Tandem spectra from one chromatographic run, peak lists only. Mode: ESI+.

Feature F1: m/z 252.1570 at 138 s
94.0680, 181
120.0753, 114
129.0728, 484
130.0747, 129
135.0949, 574
139.0482, 118
153.0771, 295
154.0753, 183
165.0791, 175
167.0944, 135
178.0849, 138
182.0934, 163
192.0995, 135
201.9221, 135
223.1170, 148
236.1217, 636
237.1336, 252
252.1573, 1000

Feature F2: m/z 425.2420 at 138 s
103.0561, 30
117.0579, 79
145.1091, 30
149.0647, 51
149.1632, 51
163.0414, 42
186.0828, 34
214.1161, 36
218.1326, 40
241.0914, 60
242.0910, 48
245.1236, 49
259.1026, 613
260.1097, 79
313.1852, 94
314.1897, 37
407.2262, 31
425.2394, 1000

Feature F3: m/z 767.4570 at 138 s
70.0689, 223
84.0479, 381
86.1001, 132
102.0605, 317
115.0910, 1000
136.0807, 391
185.0994, 93
198.1331, 248
226.1226, 845
231.1078, 173
246.1295, 135
247.1205, 176
249.1641, 274
265.1295, 102
315.1763, 128
319.2598, 97
607.3060, 122
620.3182, 126

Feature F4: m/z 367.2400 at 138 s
77.0416, 254
91.0570, 1000
103.0584, 239
105.0734, 566
115.0584, 306
117.0737, 501
118.0788, 209
128.0659, 357
129.0745, 805
131.0902, 470
141.0734, 388
143.0884, 463
155.0888, 406
157.1066, 210
166.0792, 254
167.0901, 336
168.0987, 213
181.1083, 214

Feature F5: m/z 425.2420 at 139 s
132.0879, 31
149.0639, 89
163.0408, 30
203.0808, 23
221.1346, 21
241.0891, 40
241.1266, 20
245.1178, 31
246.1245, 68
257.1215, 30
259.0998, 438
259.1338, 60
260.1061, 75
330.8186, 25
389.2136, 29
407.2289, 44
408.2479, 22
425.2382, 1000

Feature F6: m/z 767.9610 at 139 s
70.0688, 791
72.0836, 214
84.0486, 727
86.1029, 452
102.0576, 810
115.0919, 827
119.0912, 253
136.0808, 1000
137.0866, 284
181.1046, 358
198.1336, 435
226.1251, 994
231.0942, 261
247.1111, 316
249.1696, 357
278.1536, 233
296.3043, 278
603.3143, 304

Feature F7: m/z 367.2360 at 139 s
91.0575, 1000
105.0739, 650
115.0596, 316
117.0737, 323
127.0575, 236
128.0670, 543
129.0732, 689
130.0804, 248
131.0894, 541
141.0733, 266
143.0901, 577
145.1061, 287
153.0770, 344
155.0912, 315
156.0934, 259
165.0754, 353
167.0882, 388
168.0995, 219

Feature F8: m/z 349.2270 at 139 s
91.0570, 276
93.0730, 244
129.0732, 365
141.0738, 504
142.0809, 347
145.1070, 314
153.0779, 272
155.0934, 380
165.0735, 324
166.0857, 208
167.0911, 1000
169.1023, 297
178.0865, 459
179.0924, 317
181.1038, 354
182.1128, 211
205.1159, 271
209.1435, 238

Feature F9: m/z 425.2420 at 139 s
92.0576, 49
136.1111, 31
149.0631, 118
163.0712, 43
175.0830, 31
202.0936, 43
217.1227, 96
231.0977, 33
241.0971, 32
245.1271, 68
246.1287, 45
259.1027, 529
260.1093, 112
389.2260, 33
407.2209, 36
408.2296, 45
409.2266, 51
425.2393, 1000

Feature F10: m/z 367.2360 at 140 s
77.0430, 300
91.0584, 1000
93.0743, 315
105.0750, 516
115.0573, 261
116.0632, 261
117.0742, 562
119.0541, 271
128.0655, 376
129.0742, 850
131.0909, 450
141.0744, 450
143.0900, 435
145.1068, 319
155.0891, 423
167.0899, 382
169.1053, 332
181.1033, 306

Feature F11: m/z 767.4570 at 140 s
70.0681, 314
84.0476, 393
86.0981, 201
96.0845, 138
102.0585, 332
115.0901, 780
136.0806, 901
203.1086, 136
226.1261, 1000
237.1319, 140
246.1143, 233
247.1162, 172
249.1646, 211
279.2752, 147
296.3058, 181
326.1610, 160
363.1810, 145
523.2750, 190

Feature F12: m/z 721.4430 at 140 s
70.0723, 358
72.0852, 138
84.0479, 358
86.1000, 340
102.0605, 338
115.0896, 1000
169.1412, 214
197.1373, 212
198.1344, 404
203.1067, 199
214.1687, 330
226.1246, 882
237.2281, 131
249.1646, 177
254.2561, 210
261.1304, 177
307.1925, 138
570.3464, 161

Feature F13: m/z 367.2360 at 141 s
91.0594, 1000
92.0576, 356
103.0556, 311
105.0716, 765
117.0727, 779
128.0660, 303
129.0745, 708
131.0897, 270
141.0773, 655
142.0783, 453
143.0901, 427
155.0911, 423
167.0863, 375
178.0822, 371
182.1124, 310
195.1227, 373
289.8441, 531
324.3371, 341

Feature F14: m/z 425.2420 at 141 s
91.0580, 171
95.0917, 60
103.0554, 89
134.1015, 110
135.0393, 226
149.0587, 122
155.1199, 77
157.1129, 279
175.0348, 72
231.1066, 62
259.1013, 700
261.1521, 62
303.0471, 68
338.2529, 84
347.8336, 65
389.2253, 144
407.2276, 140
425.2379, 1000

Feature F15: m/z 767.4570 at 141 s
70.0677, 210
84.0489, 164
86.1003, 167
102.0598, 203
115.0914, 1000
136.0788, 394
181.1057, 184
226.1116, 118
226.1254, 327
231.1015, 193
246.1327, 138
247.0966, 160
249.1648, 210
268.2755, 112
296.2923, 143
319.1339, 216
388.1972, 121
621.3206, 114

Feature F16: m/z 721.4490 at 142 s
70.0692, 708
84.0493, 226
86.1008, 458
102.0553, 518
115.0913, 1000
124.1150, 195
169.1362, 167
183.1187, 161
196.1484, 191
197.1316, 146
198.1302, 219
224.1480, 175
226.1254, 903
249.1634, 231
254.2578, 233
294.1925, 215
339.2137, 155
474.2791, 113

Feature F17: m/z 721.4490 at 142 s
70.0699, 302
84.0486, 268
86.1004, 401
87.0997, 129
102.0599, 725
115.0903, 720
137.0835, 128
169.1385, 143
198.1279, 195
199.1897, 124
203.1134, 262
226.1262, 1000
244.1443, 142
249.1700, 188
254.2527, 208
473.2831, 200
474.2581, 150
627.3394, 192

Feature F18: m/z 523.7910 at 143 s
84.0496, 101
87.0566, 148
97.1037, 67
98.0599, 79
107.0512, 121
109.0996, 71
119.0474, 76
126.0586, 69
136.0804, 1000
137.0874, 79
157.0697, 88
205.1010, 95
212.2386, 74
226.2580, 632
227.2654, 92
233.0991, 131
282.1190, 95
492.1939, 102

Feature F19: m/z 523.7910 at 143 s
84.0500, 236
91.0570, 386
95.0900, 140
119.0562, 161
126.0598, 146
136.0814, 1000
137.0861, 123
143.0849, 176
146.0674, 201
147.0477, 164
164.0818, 129
172.0800, 180
199.0819, 179
226.2572, 461
232.1043, 127
252.2724, 290
261.0952, 315
280.2557, 122

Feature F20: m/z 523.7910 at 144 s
74.0634, 124
84.0494, 200
87.0594, 160
91.0576, 200
107.0531, 253
116.0749, 221
119.0526, 312
129.0682, 195
136.0806, 981
139.0536, 212
179.0496, 122
181.0628, 145
226.2602, 1000
227.2571, 127
233.2293, 135
261.1008, 121
286.1078, 154
327.3047, 214

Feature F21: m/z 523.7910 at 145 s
83.0860, 117
84.0476, 109
91.0585, 165
107.0535, 296
119.0531, 164
136.0813, 946
137.0820, 134
139.0565, 161
147.0499, 159
156.0835, 120
171.0838, 124
181.0703, 108
188.0742, 131
189.0926, 135
205.1069, 109
226.2584, 1000
227.2635, 204
233.1063, 109

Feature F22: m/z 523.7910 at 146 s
84.0459, 321
91.0578, 168
107.0555, 167
115.0511, 183
119.0554, 138
126.0593, 130
126.0749, 120
136.0409, 120
136.0814, 962
146.0663, 188
152.0893, 171
157.0632, 155
192.0801, 124
212.2441, 126
226.2629, 1000
268.2713, 200
275.1157, 121
394.2794, 115

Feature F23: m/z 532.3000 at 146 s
84.0484, 149
87.0590, 92
91.0580, 151
102.0592, 75
107.0534, 124
116.0751, 62
119.0533, 122
126.0605, 77
136.0806, 888
137.0829, 88
153.0723, 67
171.0826, 84
188.0763, 60
226.2601, 1000
227.2636, 146
233.0990, 98
261.0952, 59
327.3091, 61

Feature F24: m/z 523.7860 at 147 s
84.0496, 229
102.0594, 172
119.0545, 330
135.0585, 142
136.0816, 1000
178.0932, 126
185.0624, 124
188.0771, 183
193.9978, 216
221.1491, 138
226.2624, 924
227.2578, 174
261.0970, 236
292.2683, 138
368.3064, 138
425.8112, 140
427.1780, 161
510.1791, 122

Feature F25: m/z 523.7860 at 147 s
91.0571, 675
95.0855, 163
105.0710, 120
112.0357, 237
116.0741, 167
119.0518, 187
119.0886, 226
126.0611, 185
136.0643, 234
136.0804, 1000
191.0937, 331
199.0691, 282
212.2475, 209
226.2612, 268
250.1365, 118
274.0889, 174
322.0903, 120
328.0776, 144

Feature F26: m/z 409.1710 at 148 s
130.0750, 41
133.0543, 44
140.1534, 33
142.0851, 33
145.0713, 33
169.0110, 40
170.0904, 38
200.1209, 34
214.8646, 44
237.9576, 34
253.2175, 34
259.0451, 69
291.8321, 64
307.1576, 40
338.8633, 130
356.8710, 61
376.0601, 40
409.1726, 1000

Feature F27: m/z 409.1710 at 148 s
77.0437, 28
80.0561, 37
81.0298, 38
81.0751, 32
98.0585, 34
107.0895, 31
117.0644, 33
156.0746, 122
161.1049, 33
187.1031, 49
220.1184, 45
224.1137, 28
259.0916, 28
289.8375, 37
338.8638, 79
340.8568, 38
356.8614, 111
409.1729, 1000

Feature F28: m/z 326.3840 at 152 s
186.2278, 202
187.2308, 44
209.8804, 1000
210.8817, 171
227.8912, 437
228.8900, 75
245.9020, 49
326.3884, 360

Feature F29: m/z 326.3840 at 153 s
186.2268, 195
207.8848, 89
209.8810, 1000
210.8830, 133
211.8761, 62
227.8911, 385
228.8906, 41
245.9037, 81
326.3886, 343

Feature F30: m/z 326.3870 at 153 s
186.2293, 179
207.8882, 60
209.8804, 1000
210.8798, 127
225.8967, 46
227.8916, 453
228.8930, 81
245.9046, 84
326.3880, 378

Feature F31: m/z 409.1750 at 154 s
84.0848, 76
97.0774, 90
109.0787, 157
177.1064, 70
211.1479, 96
225.9707, 194
246.0433, 105
259.0379, 90
279.0182, 77
287.8501, 72
303.2201, 92
307.0518, 389
307.1065, 109
316.1082, 89
338.8629, 146
340.8655, 225
356.8712, 402
409.1740, 1000

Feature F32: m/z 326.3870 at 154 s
186.2249, 147
209.8814, 1000
210.8831, 124
211.8814, 77
227.8915, 419
228.8909, 61
245.9001, 91
326.3904, 218

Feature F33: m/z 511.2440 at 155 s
93.0748, 39
95.0893, 35
105.0752, 36
117.0751, 42
129.0748, 34
155.0900, 33
167.0893, 32
241.0929, 34
363.2071, 115
388.0710, 39
407.2321, 1000
408.2357, 274

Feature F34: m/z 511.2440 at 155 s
91.0577, 44
93.0757, 40
117.0736, 31
131.0877, 43
217.1257, 43
363.2013, 107
389.0736, 38
407.2318, 1000
408.2331, 229

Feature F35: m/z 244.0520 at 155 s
101.0435, 363
102.0392, 165
103.0619, 144
105.0383, 296
115.0608, 131
124.0910, 242
128.0629, 290
129.0734, 165
147.0403, 167
154.0309, 154
154.0736, 226
171.0361, 146
172.0306, 136
189.0064, 129
199.0273, 134
210.0665, 319
216.0225, 1000
229.0386, 162

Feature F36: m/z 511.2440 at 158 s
117.0789, 40
119.0513, 44
131.0954, 31
141.0767, 36
145.1108, 43
147.1191, 32
180.0966, 39
217.1244, 105
241.0910, 43
251.0632, 34
363.2092, 123
407.2315, 1000
408.2336, 298

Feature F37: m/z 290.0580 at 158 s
105.0375, 182
127.0587, 42
132.0485, 96
133.0361, 41
154.0701, 79
160.0464, 75
171.0336, 105
182.0623, 45
188.0206, 47
189.0105, 91
199.0283, 171
200.0304, 40
210.0630, 189
211.0707, 148
216.0197, 1000
217.0232, 141
227.0244, 136
244.0508, 233

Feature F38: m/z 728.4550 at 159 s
70.0682, 306
72.0888, 98
84.0478, 310
86.1004, 355
102.0614, 204
115.0898, 687
169.1397, 132
196.1499, 145
197.1303, 194
198.1307, 108
203.1050, 226
226.1243, 1000
250.1626, 106
268.2722, 138
294.1884, 111
339.2150, 132
370.3031, 113
377.1593, 110

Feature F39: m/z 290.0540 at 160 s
77.0422, 103
105.0372, 444
154.0728, 102
158.0616, 79
160.0445, 124
171.0309, 119
172.0448, 137
182.0652, 177
189.0032, 230
199.0256, 309
199.0383, 126
210.0679, 173
216.0189, 1000
217.0261, 215
218.0219, 101
227.0227, 174
229.0249, 151
244.0500, 539

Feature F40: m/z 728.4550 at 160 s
70.0699, 246
84.0492, 285
86.1011, 260
102.0586, 317
115.0928, 1000
136.0797, 154
188.0750, 128
198.1337, 368
203.1090, 166
226.1255, 767
227.1239, 345
231.0997, 196
268.2756, 149
294.1845, 153
339.2084, 168
398.3004, 146
570.3472, 301
675.4528, 136

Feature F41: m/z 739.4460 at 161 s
70.0686, 299
84.0486, 549
85.0465, 199
102.0590, 850
103.0611, 202
109.1073, 234
115.0916, 1000
198.2354, 175
208.1362, 186
226.1278, 847
268.2735, 618
278.1474, 199
303.1903, 246
347.1808, 175
458.2054, 214
475.1875, 182
545.3553, 355
708.4102, 286

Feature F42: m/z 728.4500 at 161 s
70.0684, 259
84.0474, 256
86.1009, 331
101.0777, 104
102.0594, 391
115.0909, 1000
129.0714, 92
130.0578, 120
169.1360, 266
197.1354, 137
198.1287, 226
214.1614, 91
226.1277, 571
249.1659, 115
251.2314, 90
268.2755, 130
339.2097, 142
676.4569, 120

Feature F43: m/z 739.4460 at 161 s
70.0688, 421
84.0472, 423
86.0984, 206
102.0577, 1000
115.0909, 973
136.0813, 129
137.1221, 133
172.0805, 124
198.1299, 103
226.1241, 404
268.2729, 245
292.1288, 143
432.2735, 113
446.2844, 159
545.3364, 118
545.3654, 372
551.8300, 129
605.8205, 104

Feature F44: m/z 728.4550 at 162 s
115.0910, 384
169.1397, 216
196.1505, 186
197.1342, 192
198.1335, 131
203.1123, 119
224.1476, 132
226.1250, 1000
227.1294, 128
231.1073, 197
237.1233, 138
249.1676, 286
268.2733, 280
339.2103, 343
362.2559, 143
570.3419, 192
657.4368, 137
675.4412, 106

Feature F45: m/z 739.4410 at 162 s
70.0705, 753
84.0478, 944
102.0590, 679
115.0905, 1000
136.0823, 215
198.1314, 239
226.1251, 598
268.2753, 406
288.1443, 247
370.3199, 250
373.2042, 281
380.1377, 270
432.2711, 304
513.3000, 333
518.7979, 208
545.3577, 284
603.8624, 190
689.3621, 188

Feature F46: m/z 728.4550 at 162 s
70.0678, 278
84.0474, 361
86.1003, 415
102.0593, 371
115.0910, 938
124.1142, 129
157.0621, 117
169.1370, 181
198.1285, 167
214.1629, 142
226.1263, 1000
249.1722, 126
268.2723, 285
339.2170, 195
391.2544, 127
398.3033, 110
570.3406, 216
601.3625, 104

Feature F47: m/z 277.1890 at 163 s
123.0500, 68
129.0758, 48
131.0921, 44
132.9101, 152
133.9137, 129
149.9109, 122
150.9220, 61
157.1073, 42
159.0851, 63
163.0814, 93
167.9219, 76
179.1121, 1000
180.1158, 121
201.1344, 40
217.1658, 119
219.1451, 185
235.1770, 848
236.1811, 220

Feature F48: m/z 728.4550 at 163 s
70.0699, 489
84.0486, 359
86.1006, 409
102.0580, 310
115.0908, 1000
169.1379, 193
196.1504, 214
197.1362, 175
198.1307, 263
208.1108, 144
226.1256, 807
231.1070, 257
268.2696, 232
339.2085, 144
370.3034, 134
473.2835, 132
508.2536, 147
571.3419, 194

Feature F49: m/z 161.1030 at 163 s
77.0423, 345
91.0585, 534
93.0732, 111
102.0505, 90
103.0582, 599
105.0744, 538
115.0592, 352
116.0629, 139
117.0726, 279
121.0695, 464
127.0587, 389
128.0663, 344
131.0541, 1000
132.0609, 103
145.0703, 674
146.0776, 492
147.0790, 90
161.1034, 83

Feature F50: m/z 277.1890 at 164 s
91.0575, 61
107.0541, 65
123.0480, 78
131.0898, 63
132.9077, 50
133.9151, 91
147.0826, 41
149.9121, 96
150.9174, 49
151.9289, 50
163.0807, 57
179.1132, 1000
180.1167, 90
189.1331, 45
217.1634, 75
219.1462, 110
235.1768, 874
236.1805, 115

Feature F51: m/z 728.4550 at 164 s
70.0695, 224
84.0476, 350
86.1008, 448
102.0592, 438
115.0924, 1000
116.0914, 126
136.0810, 173
183.1557, 114
196.1498, 133
197.1324, 101
198.1258, 149
226.1269, 823
231.1091, 104
249.1699, 112
268.2700, 287
370.3084, 108
570.3440, 216
571.3474, 120

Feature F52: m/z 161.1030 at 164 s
77.0422, 388
79.0596, 81
91.0581, 617
103.0580, 499
105.0746, 555
107.0512, 93
115.0581, 550
116.0639, 173
117.0748, 307
121.0694, 423
127.0582, 322
128.0668, 279
129.0765, 71
131.0532, 1000
132.0589, 125
145.0693, 559
146.0770, 435
161.1010, 78

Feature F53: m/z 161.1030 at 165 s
77.0425, 493
78.0461, 72
79.0575, 83
91.0587, 361
102.0516, 130
103.0595, 402
105.0744, 537
115.0587, 365
116.0630, 63
117.0716, 289
121.0700, 519
127.0587, 320
128.0657, 319
129.0736, 91
131.0543, 1000
132.0576, 138
145.0704, 577
146.0770, 408

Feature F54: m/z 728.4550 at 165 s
70.0677, 232
70.0750, 245
84.0464, 142
86.1009, 390
102.0627, 464
115.0918, 759
183.1576, 128
198.1337, 179
214.1615, 191
226.1270, 1000
231.1099, 185
249.1730, 132
268.2686, 182
278.1632, 141
372.1807, 145
398.3006, 175
675.4216, 158
708.4224, 147

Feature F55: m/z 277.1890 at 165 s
91.0583, 73
107.0538, 46
123.0483, 82
129.0755, 55
131.0906, 87
132.0916, 32
132.9088, 61
133.9162, 59
149.9120, 35
159.0866, 37
163.0816, 68
179.1128, 1000
180.1174, 76
189.1361, 32
217.1674, 90
219.1463, 121
235.1771, 951
236.1798, 147

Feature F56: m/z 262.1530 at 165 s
145.0693, 31
145.0940, 31
146.1027, 38
186.0978, 117
187.1051, 154
188.1109, 47
202.1296, 33
203.1375, 162
206.0868, 49
232.1038, 156
246.1202, 1000
247.1273, 347
262.1531, 272

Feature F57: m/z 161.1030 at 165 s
77.0421, 354
78.0492, 62
91.0579, 449
102.0506, 57
103.0590, 479
105.0744, 442
115.0581, 353
116.0657, 109
117.0745, 249
121.0689, 541
127.0592, 323
128.0663, 317
131.0541, 1000
132.0598, 81
133.1066, 64
145.0700, 532
146.0770, 438
161.1036, 61

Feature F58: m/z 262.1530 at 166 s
146.1008, 37
173.0904, 35
186.0973, 127
187.1046, 151
188.1080, 36
202.1284, 41
203.1367, 138
206.0875, 37
232.1026, 165
246.1196, 1000
247.1262, 394
262.1513, 241

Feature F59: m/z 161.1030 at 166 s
77.0424, 479
79.0584, 154
91.0580, 443
102.0502, 93
103.0584, 471
105.0740, 618
115.0583, 458
116.0641, 232
117.0732, 319
121.0695, 547
127.0591, 392
128.0671, 301
131.0539, 1000
132.0599, 196
145.0703, 535
146.0767, 417
147.0813, 76
161.1048, 86

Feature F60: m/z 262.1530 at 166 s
146.1021, 34
172.0815, 31
186.0969, 120
187.1049, 146
188.1111, 51
202.1298, 50
203.1371, 150
232.1036, 150
246.1199, 1000
247.1267, 303
248.1293, 35
262.1520, 252

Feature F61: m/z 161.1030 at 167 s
77.0425, 298
79.0592, 79
91.0576, 472
103.0579, 655
104.0630, 76
105.0738, 499
106.0774, 83
115.0591, 274
116.0652, 99
117.0740, 193
121.0690, 473
127.0598, 317
128.0659, 230
131.0538, 1000
132.0582, 180
145.0699, 481
146.0776, 452
161.1015, 67

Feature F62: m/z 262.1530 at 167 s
146.1006, 47
186.0992, 124
187.1058, 130
188.1112, 36
202.1289, 38
203.1369, 179
205.0810, 35
206.0861, 44
232.1045, 151
246.1196, 1000
247.1259, 338
248.1294, 34
262.1519, 296

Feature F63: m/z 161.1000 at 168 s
77.0425, 435
79.0576, 102
91.0574, 602
103.0578, 653
105.0748, 586
106.0777, 111
115.0585, 376
116.0653, 157
117.0728, 208
118.0768, 52
121.0687, 365
122.0769, 59
127.0575, 195
128.0679, 353
131.0546, 1000
145.0704, 744
146.0771, 650
147.0869, 55

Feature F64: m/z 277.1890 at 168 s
91.0584, 148
107.0512, 86
123.0473, 127
128.0690, 128
132.9074, 263
133.9165, 348
149.9130, 216
150.9211, 167
151.9252, 122
156.8994, 71
159.1182, 75
167.9224, 102
179.1125, 1000
180.1143, 83
217.1630, 108
219.1447, 104
235.1768, 915
236.1792, 206

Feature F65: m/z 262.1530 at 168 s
91.0583, 35
131.0775, 50
145.0662, 33
146.0635, 56
146.1014, 77
173.0872, 37
186.0981, 163
187.1055, 150
188.1161, 32
202.1333, 44
203.1366, 187
204.1375, 71
206.0852, 69
232.1024, 130
246.1207, 1000
247.1270, 352
248.1316, 50
262.1526, 281

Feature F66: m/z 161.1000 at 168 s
77.0410, 283
91.0590, 476
93.0692, 102
103.0609, 445
105.0755, 519
115.0585, 456
116.0668, 287
117.0668, 103
117.0753, 255
121.0693, 342
127.0612, 311
128.0664, 325
131.0539, 1000
132.0557, 126
133.0681, 87
145.0708, 590
146.0764, 694
161.1026, 123

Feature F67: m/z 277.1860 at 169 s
91.0563, 237
95.0521, 208
123.0489, 182
131.0908, 149
132.9085, 792
133.9161, 666
149.9118, 707
150.9190, 362
151.9192, 178
159.0841, 153
167.9226, 412
174.1080, 115
179.1138, 1000
201.0562, 201
217.1691, 146
219.1437, 131
235.1781, 733
236.1781, 205

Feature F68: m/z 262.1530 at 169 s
91.0585, 53
112.0237, 52
113.0332, 52
116.0697, 60
119.0492, 63
160.1199, 59
186.0965, 121
187.1021, 190
188.1159, 48
203.1295, 70
203.1453, 114
205.0775, 76
206.0870, 69
232.1023, 195
233.0982, 46
246.1214, 1000
247.1241, 454
262.1534, 260

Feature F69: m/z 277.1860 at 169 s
77.0362, 70
91.0571, 77
107.0501, 98
123.0487, 110
131.0906, 107
132.9091, 571
133.9159, 1000
134.9174, 102
135.9136, 75
149.9124, 453
150.9198, 601
151.9261, 293
167.9221, 355
179.1129, 467
200.9090, 71
217.1642, 135
218.9199, 144
235.1773, 658

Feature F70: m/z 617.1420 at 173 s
144.0934, 222
149.0331, 162
188.1168, 80
193.0532, 1000
194.0414, 118
215.0266, 153
215.0409, 356
229.0370, 74
234.1183, 68
237.0811, 960
239.0806, 99
307.0839, 146
341.0724, 177
342.0845, 108
353.1376, 125
385.1009, 128
396.1965, 78
429.1227, 89

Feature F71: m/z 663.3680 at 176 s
107.0500, 18
135.0838, 34
136.0867, 22
152.0615, 15
203.0629, 21
249.1298, 30
260.1039, 12
305.0840, 12
365.1194, 66
366.1160, 15
391.1199, 18
421.1458, 55
449.2939, 9
467.2278, 9
501.3155, 101
543.3973, 9
570.1954, 13
663.3719, 1000

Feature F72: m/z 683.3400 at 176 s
69.0967, 27
70.0737, 21
91.0574, 27
216.1085, 16
224.0485, 16
267.0817, 24
317.0822, 16
372.2331, 17
401.2548, 16
458.2884, 21
506.3488, 15
542.7543, 17
560.6697, 16
593.2566, 20
605.7239, 25
606.7170, 21
610.3083, 18
683.3401, 1000

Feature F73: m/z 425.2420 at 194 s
124.0520, 133
131.0849, 256
136.0558, 104
147.0991, 104
205.0858, 113
220.0086, 115
231.1476, 289
231.2916, 135
233.0214, 104
259.1042, 914
259.1432, 93
283.0191, 102
291.9763, 98
300.1795, 104
313.1866, 162
314.1854, 122
321.0663, 216
425.2427, 1000

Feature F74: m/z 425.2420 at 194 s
124.0556, 135
131.0529, 88
176.0611, 122
179.1103, 225
209.1275, 113
217.1233, 216
224.9594, 110
228.9734, 135
231.1427, 173
239.1372, 101
259.1017, 669
259.1443, 142
260.1110, 115
300.1785, 340
322.0702, 88
349.8195, 99
367.8333, 97
425.2445, 1000
